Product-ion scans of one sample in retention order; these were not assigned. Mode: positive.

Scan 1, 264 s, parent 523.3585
**+++, > 30 %** 521.3431 506.3401 420.9670 388.2474 363.2009 339.2623 102.0691 89.0590 87.0474 80.0541

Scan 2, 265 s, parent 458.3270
**+++, > 30 %** 458.3260
**++, 5–30 %** 455.2579 448.2269 349.1619 272.2293 268.1300 242.1454 189.0904 150.0523 133.0849

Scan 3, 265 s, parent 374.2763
**+++, > 30 %** 355.2636
**++, 5–30 %** 374.2763 356.2695 337.2569 312.3065 247.1691 245.1498 222.1562 159.1061 131.0842

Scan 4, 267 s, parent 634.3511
**+++, > 30 %** 634.3567
**++, 5–30 %** 243.1486 199.1208 190.1222 187.0910 177.1151 168.1063 155.0997 133.0850 89.0595

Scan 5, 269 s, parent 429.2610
**+++, > 30 %** 429.2621
**++, 5–30 %** 427.2410
**+, ≤ 5 %** 426.9918 426.7476 353.2458 326.1972 263.9927 231.0951 219.1290 123.1191

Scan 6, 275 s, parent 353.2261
**+++, > 30 %** 353.2296
**++, 5–30 %** 351.2635 351.2138 283.1695 217.1148 159.1168 128.1636 123.0794 121.0649 95.0739

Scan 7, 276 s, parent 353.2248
**+++, > 30 %** 353.2298
**++, 5–30 %** 293.1866 267.0576 249.1502 197.1321 196.1397 189.1654 167.0625 135.1186 123.0567

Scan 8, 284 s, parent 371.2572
**+++, > 30 %** 371.2602
**++, 5–30 %** 369.2642 355.2587 353.2563 241.1622 197.1270 185.1370 173.1305 159.1115 157.0996

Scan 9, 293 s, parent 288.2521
**+++, > 30 %** 288.2540
**++, 5–30 %** 242.2460 237.1313 230.9751 228.2352 198.7955 177.0137 118.1204 103.1058 88.0739

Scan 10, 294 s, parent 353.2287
**+++, > 30 %** 353.2313
**+, ≤ 5 %** 351.2119 340.2192 328.9968 315.0443 302.6812 286.1959 219.0097 217.1609 121.1062

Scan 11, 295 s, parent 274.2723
**+++, > 30 %** 274.2744
**++, 5–30 %** 257.2659 256.2591 231.0877 230.2429 228.1243 161.1002 129.0545 114.9673 103.0560

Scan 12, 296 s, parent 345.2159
**+++, > 30 %** 345.2161
**++, 5–30 %** 343.1185 286.1988 285.2023 224.0344 184.0763 162.0521 147.0516 146.0605 123.0543

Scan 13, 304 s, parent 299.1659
**+++, > 30 %** 299.1652 220.0414 171.0061 157.0961 128.1025 117.0679 95.0133 91.0506 85.1009 83.0864

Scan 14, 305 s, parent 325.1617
**+++, > 30 %** 325.1622
**++, 5–30 %** 323.1797 265.1416 123.1160
**+, ≤ 5 %** 323.2273 183.1395 163.1519 155.9961 155.1449 149.1358

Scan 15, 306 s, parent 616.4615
**+++, > 30 %** 616.4666 558.0163 475.9883 331.9481 321.1552 269.9376 247.9336 246.9201 245.9389 212.9134

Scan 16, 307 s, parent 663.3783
**+++, > 30 %** 663.3730 343.1309
**++, 5–30 %** 661.6949 589.1703 553.7094 361.1402 344.1307 249.0258 124.0780 89.0610

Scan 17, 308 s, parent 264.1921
**+++, > 30 %** 264.1943
**++, 5–30 %** 246.2214 242.0140 211.1435 206.1020 194.1921 185.1212 161.0054 121.0638

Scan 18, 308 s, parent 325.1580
**+++, > 30 %** 325.1585
**++, 5–30 %** 323.1841 243.1568 123.1158 81.0706
**+, ≤ 5 %** 305.1443 266.1392 263.1656 234.2242 205.1263

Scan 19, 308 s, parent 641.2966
**+++, > 30 %** 343.1314
**++, 5–30 %** 639.3157 542.3743 499.2741 393.2113 376.1716 344.1354 330.2005 313.2750 207.0563

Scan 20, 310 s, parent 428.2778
**+++, > 30 %** 428.2786
**++, 5–30 %** 377.2629 353.2462 251.0898 245.0931 199.1555 187.1487 149.1331 147.0771 147.0521

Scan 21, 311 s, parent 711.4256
**+++, > 30 %** 413.2656
**++, 5–30 %** 708.8909 689.3104 664.7290 465.2559 438.2617 431.2837 414.2667 145.0867 89.0616

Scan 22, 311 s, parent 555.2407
**+++, > 30 %** 555.2441 553.2570 173.1317
**++, 5–30 %** 495.2229 435.2086 433.2181 373.1963 149.1304 132.0896 129.0712

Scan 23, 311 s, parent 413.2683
**+++, > 30 %** 413.2644
**++, 5–30 %** 411.3002 411.1924 351.1709 334.6751 291.1505 151.0773 117.0725 93.0705 89.1038

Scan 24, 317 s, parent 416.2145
**+++, > 30 %** 119.0842
**++, 5–30 %** 135.0783 120.0883
**+, ≤ 5 %** 416.2147 391.1437 147.0631 129.0549 111.0421 107.0846

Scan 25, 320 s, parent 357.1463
**+++, > 30 %** 357.1452
**++, 5–30 %** 355.3742 355.2289 339.2304 338.2448 332.2173 320.7030 316.0674 315.1897 79.0106

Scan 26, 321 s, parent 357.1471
**+++, > 30 %** 357.1471
**++, 5–30 %** 355.2788 342.1406 333.1922 332.1888 314.1818 178.0979 161.1343 152.0566 95.0841

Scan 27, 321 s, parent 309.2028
**+++, > 30 %** 309.2013
**++, 5–30 %** 256.1735 249.1896 177.1595 98.9842 79.0530
**+, ≤ 5 %** 307.1742 269.2776 113.0919

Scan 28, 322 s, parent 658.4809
**+++, > 30 %** 343.1304 291.2146 233.1759 175.1333 117.0901
**++, 5–30 %** 407.3011 358.1525 357.1420 344.1279 118.0923

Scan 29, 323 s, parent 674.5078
**+++, > 30 %** 674.5099 657.4745 357.1407 176.1346 175.1335 131.0671
**++, 5–30 %** 557.3756 424.2923 350.2184 236.1004

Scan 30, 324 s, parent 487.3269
**+++, > 30 %** 487.3286 421.1334
**++, 5–30 %** 485.2516 444.1499 442.1606 411.2798 368.1707 162.1113 147.1167 95.0804

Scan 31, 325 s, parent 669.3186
**+++, > 30 %** 357.1462
**++, 5–30 %** 667.3332 666.8948 665.4709 359.1422 358.1510 340.2964 89.0587
**+, ≤ 5 %** 408.9045 337.2042

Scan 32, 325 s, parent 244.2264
**+++, > 30 %** 244.2281
**++, 5–30 %** 227.2034 213.1396 209.1861 202.2171 191.1794 174.0610 123.1156 95.0825 81.0615

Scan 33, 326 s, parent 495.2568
**+++, > 30 %** 495.2524
**++, 5–30 %** 493.3217 493.2671 447.1602 438.1921 437.2116 376.2579 376.2227 175.1491 133.1029

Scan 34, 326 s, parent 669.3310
**+++, > 30 %** 357.1464
**++, 5–30 %** 667.7357 667.3427 608.3326 565.2833 547.2958 358.1539 340.2927
**+, ≤ 5 %** 199.0714 153.0310

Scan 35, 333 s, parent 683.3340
**+++, > 30 %** 371.1651 357.1475
**++, 5–30 %** 680.4690 426.2183 372.1627 371.1169 359.1465 358.1531 343.2243 133.0828

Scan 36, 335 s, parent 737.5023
**+++, > 30 %** 737.5032
**++, 5–30 %** 439.2081 89.0584
**+, ≤ 5 %** 734.7304 713.3463 639.4110 602.6009 342.1440 177.1089 171.1087

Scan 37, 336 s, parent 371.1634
**+++, > 30 %** 371.1645
**++, 5–30 %** 333.1943 328.2030 295.2255 293.6917 276.2232 218.0620 215.0683 207.1736 189.1634

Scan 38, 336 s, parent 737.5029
**+++, > 30 %** 737.5040
**+, ≤ 5 %** 735.4753 717.3015 679.3735 590.3129 575.8679 499.2300 439.2511 335.1993 240.1333

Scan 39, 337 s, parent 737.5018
**+++, > 30 %** 737.5027
**+, ≤ 5 %** 735.4702 735.0820 734.5389 733.5524 708.0029 667.5913 439.2115 319.1688 298.2531

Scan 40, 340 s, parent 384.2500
**+++, > 30 %** 384.2519
**++, 5–30 %** 299.1620 282.1958 232.1267 185.0968 185.0126
**+, ≤ 5 %** 175.1118 116.9833 106.9986 95.0852

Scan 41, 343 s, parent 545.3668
**+++, > 30 %** 545.3674
**++, 5–30 %** 542.4075 499.1275 437.1856 406.2740 384.1847 374.7220 238.2471 192.1297 85.0936

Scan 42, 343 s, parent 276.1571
**+++, > 30 %** 276.1580
**++, 5–30 %** 261.1339 260.1261 202.1218
**+, ≤ 5 %** 246.1082 187.0994 187.0774 186.0882 165.0526 148.0650

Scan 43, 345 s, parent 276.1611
**+++, > 30 %** 276.1573
**++, 5–30 %** 274.2711 261.1331 260.1245 220.0970 202.1257 186.0920 172.0823 157.1356 144.0726

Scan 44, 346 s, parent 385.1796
**+++, > 30 %** 385.1802
**++, 5–30 %** 383.3159 383.2684 383.2241 359.2261 342.2239 253.1014 191.0851 173.0643 155.0836

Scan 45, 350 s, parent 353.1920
**+++, > 30 %** 353.1942
**++, 5–30 %** 351.2106 293.1747 151.1465 109.0987
**+, ≤ 5 %** 258.2006 211.1753 183.1215 114.0917 95.0861

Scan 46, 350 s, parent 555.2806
**+++, > 30 %** 552.3678 458.5370 436.2315 403.1741 294.1184 206.0618 186.9444 147.0849 133.0804 95.0840

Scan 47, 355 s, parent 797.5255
**+++, > 30 %** 797.5258 795.5447
**++, 5–30 %** 793.5737
**+, ≤ 5 %** 795.4830 795.3875 794.5846 794.4969 454.2951 378.2395 89.0613

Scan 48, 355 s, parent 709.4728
**+++, > 30 %** 709.4709
**+, ≤ 5 %** 707.3556 706.5112 705.9292 689.4780 385.1787 371.1618 292.8526 185.1442 89.0558

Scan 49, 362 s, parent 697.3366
**+++, > 30 %** 697.3409 695.3663 635.3388
**++, 5–30 %** 638.3349 637.3334 577.2974 575.3152 385.1803 201.1727 157.0862

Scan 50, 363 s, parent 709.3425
**+++, > 30 %** 709.3420
**++, 5–30 %** 707.4489 707.3769 707.3430 705.4155 649.3193 587.4127 529.2690 179.1072 177.1100

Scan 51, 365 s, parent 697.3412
**+++, > 30 %** 697.3405 695.3599
**++, 5–30 %** 639.4179 637.3130 635.3369 577.2965 519.2914 457.2505 449.7555 133.0897

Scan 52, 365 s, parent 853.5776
**+++, > 30 %** 853.5858
**++, 5–30 %** 851.3454 793.3856 736.4053 676.4037 433.2318 385.1901
**+, ≤ 5 %** 851.5826 850.6304 651.3463

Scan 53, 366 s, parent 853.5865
**+++, > 30 %** 853.5861
**++, 5–30 %** 850.6350
**+, ≤ 5 %** 851.4852 849.6235 849.4501 793.3561 553.2587 401.2950 385.1720 175.0918

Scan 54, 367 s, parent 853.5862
**+++, > 30 %** 853.5894
**+, ≤ 5 %** 851.0159 850.4860 849.6240 849.5656 795.4116 713.4282 535.8068 209.1248 170.1022

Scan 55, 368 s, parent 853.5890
**+++, > 30 %** 853.5881
**+, ≤ 5 %** 849.6278 832.2104 773.4149 733.7696 385.1800 313.1983 221.1397 213.1642 89.0561

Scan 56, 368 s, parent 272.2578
**+++, > 30 %** 272.2604
**++, 5–30 %** 261.0959 254.2400 235.2036 231.2453 230.2471 219.2091 217.1933 211.2022 147.1180

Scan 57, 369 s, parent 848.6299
**+++, > 30 %** 848.6328 845.5101 117.0889
**++, 5–30 %** 846.5328 727.7562 291.2136 175.1287 175.0971 165.0889 133.0803

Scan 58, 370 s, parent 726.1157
**+++, > 30 %** 726.1093 724.4564 724.1201 385.1763 291.2307 177.1096 144.0747 133.0861 89.0590
**++, 5–30 %** 247.2010

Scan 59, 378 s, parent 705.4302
**+++, > 30 %** 705.4243 703.4482 702.9444
**++, 5–30 %** 694.4351 291.2326 243.1503 221.1391 177.1112 133.0845 89.0587

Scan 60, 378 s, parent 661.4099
**+++, > 30 %** 659.4201 658.9205 133.0848 89.0590
**++, 5–30 %** 650.4068 291.2296 247.2044 221.1375 199.1237 177.1113

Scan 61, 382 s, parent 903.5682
**+++, > 30 %** 903.5666
**++, 5–30 %** 899.6103
**+, ≤ 5 %** 901.6152 901.5382 900.6077 817.4578 463.2460 291.2349 247.2053 133.0839

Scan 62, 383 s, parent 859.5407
**+++, > 30 %** 859.5407
**++, 5–30 %** 856.5901 855.5897
**+, ≤ 5 %** 857.5732 774.4526 773.4279 567.2980 419.2224 133.0849 89.0594

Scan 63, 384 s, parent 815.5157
**+++, > 30 %** 815.5132
**++, 5–30 %** 811.5612
**+, ≤ 5 %** 814.0136 813.5137 812.5638 811.4130 730.4051 729.4113 291.2324 133.0846

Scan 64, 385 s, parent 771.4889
**+++, > 30 %** 771.4870
**+, ≤ 5 %** 769.9858 769.4841 768.5323 767.5497 686.3832 685.3737 177.1133 133.0838 89.0592

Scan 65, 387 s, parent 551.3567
**+++, > 30 %** 551.3555
**+, ≤ 5 %** 493.2740 465.2477 433.2542 231.2102 221.1388 199.0923 156.0736 133.0848 89.0588

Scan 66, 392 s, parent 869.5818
**+++, > 30 %** 869.5814
**++, 5–30 %** 865.6289
**+, ≤ 5 %** 867.6356 867.4430 866.6345 809.3931 307.2341 177.1139 133.0842 89.0581

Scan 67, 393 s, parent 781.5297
**+++, > 30 %** 781.5290
**+, ≤ 5 %** 779.5939 778.5848 777.5743 760.5499 133.0829 89.0583

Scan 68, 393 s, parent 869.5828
**+++, > 30 %** 869.5813
**++, 5–30 %** 865.6246
**+, ≤ 5 %** 867.6324 866.6312 848.6052 809.3837 687.3668 569.2977 177.1090 133.0836

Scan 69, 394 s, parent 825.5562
**+++, > 30 %** 825.5543
**++, 5–30 %** 821.6051
**+, ≤ 5 %** 823.6036 823.4076 822.6046 764.3950 583.3180 134.0870 133.0849 89.0588

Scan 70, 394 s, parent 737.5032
**+++, > 30 %** 737.5026
**+, ≤ 5 %** 735.5526 734.5533 733.5516 133.0847 89.0592

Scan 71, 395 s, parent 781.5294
**+++, > 30 %** 781.5283
**+, ≤ 5 %** 778.5814 777.5759 177.1124 133.0843 89.0584

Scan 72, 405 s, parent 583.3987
**+++, > 30 %** 581.3279
**++, 5–30 %** 583.3951 521.3062 483.2833 461.2890 401.2650 276.1584 177.1120 133.0845 89.0590

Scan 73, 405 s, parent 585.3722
**+++, > 30 %** 585.3745 582.8975
**++, 5–30 %** 583.3968 583.3403 582.3325 574.8842 574.3838 177.1105 133.0859 89.0584

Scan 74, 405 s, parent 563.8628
**+++, > 30 %** 563.8604
**++, 5–30 %** 561.8797 561.3859 560.8806 552.3742 461.2622 333.1893 177.1111 133.0844 89.0583

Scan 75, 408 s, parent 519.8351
**+++, > 30 %** 519.8331
**++, 5–30 %** 516.8506 508.8477 508.3495 417.7435 232.1271 188.1030 177.1098 133.0835 89.0585

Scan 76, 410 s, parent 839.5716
**+++, > 30 %** 839.5709
**++, 5–30 %** 835.6210
**+, ≤ 5 %** 837.6218 837.4600 836.6209 779.4186 599.3555 539.3328 133.0848 89.0589

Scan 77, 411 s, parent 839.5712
**+++, > 30 %** 839.5715
**++, 5–30 %** 835.6221
**+, ≤ 5 %** 837.6267 837.4574 836.6215 818.5894 177.1112 133.0846 89.0590

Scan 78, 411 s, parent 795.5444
**+++, > 30 %** 795.5446
**+, ≤ 5 %** 793.5887 792.5968 791.5941 89.0577

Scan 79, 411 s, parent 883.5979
**+++, > 30 %** 883.5967
**++, 5–30 %** 879.6434
**+, ≤ 5 %** 881.6687 880.6427 880.5733 880.5148 879.8451 177.1147 133.0848 89.0598

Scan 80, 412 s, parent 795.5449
**+++, > 30 %** 795.5450
**+, ≤ 5 %** 793.6014 792.5970 791.5919 133.0849 89.0597

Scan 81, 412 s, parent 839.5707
**+++, > 30 %** 839.5712
**+, ≤ 5 %** 837.6254 837.4710 836.6288 835.6223 780.4205 779.4188 177.1126 133.0840 89.0579

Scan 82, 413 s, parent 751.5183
**+++, > 30 %** 751.5193
**+, ≤ 5 %** 749.5711 748.5699 747.5663 693.3782 89.0587

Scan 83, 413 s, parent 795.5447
**+++, > 30 %** 795.5457
**+, ≤ 5 %** 793.6113 792.5958 791.5939 133.0855 89.0601

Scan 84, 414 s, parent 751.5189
**+++, > 30 %** 751.5181
**+, ≤ 5 %** 748.5640 747.5687 693.3786 133.0860 89.0585

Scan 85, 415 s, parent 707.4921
**+++, > 30 %** 707.4922
**+, ≤ 5 %** 704.5452 89.0604

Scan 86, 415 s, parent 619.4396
**+++, > 30 %** 619.4402
**+, ≤ 5 %** 616.4902 558.0206 540.0049 477.9909 413.9789 393.9708 331.9526 269.9367 245.9372

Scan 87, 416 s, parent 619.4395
**+++, > 30 %** 619.4397
**+, ≤ 5 %** 616.4896 599.4680 558.0161 540.0056 477.9897 269.9353 245.9370

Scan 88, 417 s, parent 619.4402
**+++, > 30 %** 619.4397
**+, ≤ 5 %** 558.0169 540.0057 477.9912 475.9937 413.9764 393.9694 331.9529 289.9438 245.9339

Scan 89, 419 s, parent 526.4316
**+++, > 30 %** 526.4319 510.4080 509.4056 133.0844 89.0588
**++, 5–30 %** 465.3774 327.1992 315.2870 271.2622 177.1107

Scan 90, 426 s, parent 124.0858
**+++, > 30 %** 124.0861
**++, 5–30 %** 124.0419
**+, ≤ 5 %** 123.0925

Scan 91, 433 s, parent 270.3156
**+++, > 30 %** 270.3164
**++, 5–30 %** 230.1468 229.2174 132.9826

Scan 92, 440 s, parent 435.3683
**+++, > 30 %** 435.3701 239.1478 133.0845 89.0591
**++, 5–30 %** 285.2775 177.1090 141.1635 116.9949 98.9844 85.0998

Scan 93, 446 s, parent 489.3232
**+++, > 30 %** 489.3239
**++, 5–30 %** 487.3332 478.3329 373.2135 188.1041 166.0906 133.0847 89.0580
**+, ≤ 5 %** 254.1331 232.1253

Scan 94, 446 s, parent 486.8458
**+++, > 30 %** 485.3409 478.8347 478.3348 373.7103 254.1379 232.1345 166.0897 133.0841 89.0580 85.1026

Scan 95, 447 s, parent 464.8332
**+++, > 30 %** 464.8397 456.3187 351.1983 299.2917 232.1228 205.1027 188.0991 152.1136 89.0599 87.0456

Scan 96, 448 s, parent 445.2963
**+++, > 30 %** 445.2949
**++, 5–30 %** 443.3345 340.2030 329.1817 202.0993 178.1126 177.1116 129.0596 89.0603 81.0674

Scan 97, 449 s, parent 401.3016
**+++, > 30 %** 121.0649
**++, 5–30 %** 399.3012 399.2385 177.1159 166.0830 156.0964 138.0883 124.0759 121.0151 89.0574

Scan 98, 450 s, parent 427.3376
**+++, > 30 %** 427.3391
**++, 5–30 %** 425.2923 419.1521 363.3254 250.2590 240.1143 233.2262 153.0750 152.0852 114.0548

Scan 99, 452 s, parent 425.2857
**+++, > 30 %** 425.2873
**++, 5–30 %** 423.7785 423.2943 406.3349 297.0980 221.0325 148.0616 133.0847 111.1188 97.1005

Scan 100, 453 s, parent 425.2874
**+++, > 30 %** 425.2895
**++, 5–30 %** 362.3202 322.3016 245.0097 238.7320 191.1873 133.0830 125.1311 85.1021 82.0738

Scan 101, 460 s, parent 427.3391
**+++, > 30 %** 427.3394
**++, 5–30 %** 166.0851 120.0801
**+, ≤ 5 %** 167.0904

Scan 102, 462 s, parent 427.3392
**+++, > 30 %** 427.3396
**++, 5–30 %** 166.0850 120.0798

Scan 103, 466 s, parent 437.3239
**+++, > 30 %** 437.3251 98.9840
**++, 5–30 %** 435.2271 116.9877
**+, ≤ 5 %** 435.3367 365.3977 337.3251 162.9039 133.0883 111.1168

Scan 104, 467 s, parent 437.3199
**+++, > 30 %** 98.9834
**++, 5–30 %** 437.3210 267.1783 252.2672 116.9938
**+, ≤ 5 %** 435.2960 317.2828 209.1289 170.1140 125.0951

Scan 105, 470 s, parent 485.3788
**+++, > 30 %** 485.3824
**+, ≤ 5 %** 483.3578 482.3524 377.2171 215.1069 188.1053 149.1116 133.1051 95.0837 89.0552

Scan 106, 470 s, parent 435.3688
**+++, > 30 %** 98.9835
**++, 5–30 %** 433.3354 415.9528 285.2471 267.1773 164.9775 133.0802 116.9956 90.0609 80.9724

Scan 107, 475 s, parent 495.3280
**+++, > 30 %** 495.3243 311.2940
**++, 5–30 %** 493.3491 312.2970 177.1074 133.0869 131.0648 98.9803 89.0572 87.0463

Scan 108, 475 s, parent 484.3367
**+++, > 30 %** 311.2962
**++, 5–30 %** 482.3592 383.3782 377.2066 279.2119 205.1442 175.0874 123.1066 117.0833 81.0660

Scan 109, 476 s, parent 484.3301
**+++, > 30 %** 311.2934
**++, 5–30 %** 482.3490 482.2683 481.3288 467.4096 376.1984 312.2907 311.3286 196.2141 133.0874

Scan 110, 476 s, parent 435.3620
**+++, > 30 %** 98.9829
**++, 5–30 %** 435.3641 116.9911
**+, ≤ 5 %** 433.4163 391.3468 310.3261 266.8733 233.1760 233.1480 227.2303

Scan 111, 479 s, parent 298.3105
**+++, > 30 %** 298.3127 256.2672
**++, 5–30 %** 296.2820 283.1763 264.2721 263.1371 237.0506 123.1205 109.0964
**+, ≤ 5 %** 257.2630

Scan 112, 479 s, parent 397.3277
**+++, > 30 %** 397.3261
**++, 5–30 %** 315.2089 128.0718
**+, ≤ 5 %** 395.2060 296.2943 276.1106 247.1915 205.1922 133.0811 75.0439

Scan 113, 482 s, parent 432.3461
**+++, > 30 %** 432.3508 311.2926 166.0846 166.0487 120.0796
**++, 5–30 %** 312.2947 138.0597 121.0825 98.9826
**+, ≤ 5 %** 167.0540

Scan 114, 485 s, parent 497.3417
**+++, > 30 %** 497.3452
**++, 5–30 %** 495.5648 494.5692 98.9833
**+, ≤ 5 %** 431.0096 348.1714 340.1697 267.0731 173.1279 123.1200

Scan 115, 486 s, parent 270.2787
**+++, > 30 %** 270.2810
**++, 5–30 %** 268.2682 231.1189 212.1927 203.1399 186.0652 98.0926 85.1006 83.0859 81.0675

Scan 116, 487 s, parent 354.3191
**+++, > 30 %** 331.2999 313.2935
**++, 5–30 %** 338.3390 332.3045 331.2159 314.3038 311.8652 295.2713 131.0881 125.1068

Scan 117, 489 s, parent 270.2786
**+++, > 30 %** 270.2800
**+, ≤ 5 %** 268.7232 256.0117 252.2643 231.1137 229.2326 163.1084 141.1302 97.1004 84.0828

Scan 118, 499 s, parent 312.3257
**+++, > 30 %** 312.3215
**++, 5–30 %** 270.2755 203.0522 165.0732 125.0590 83.0822
**+, ≤ 5 %** 251.2047 149.1310 75.0234

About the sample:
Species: Homo sapiens
Mass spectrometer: maXis
Study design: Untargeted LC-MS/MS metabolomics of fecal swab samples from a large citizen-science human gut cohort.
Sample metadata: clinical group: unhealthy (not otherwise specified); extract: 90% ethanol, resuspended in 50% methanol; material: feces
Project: AmericanGut3K dataset
Keywords: Fecal
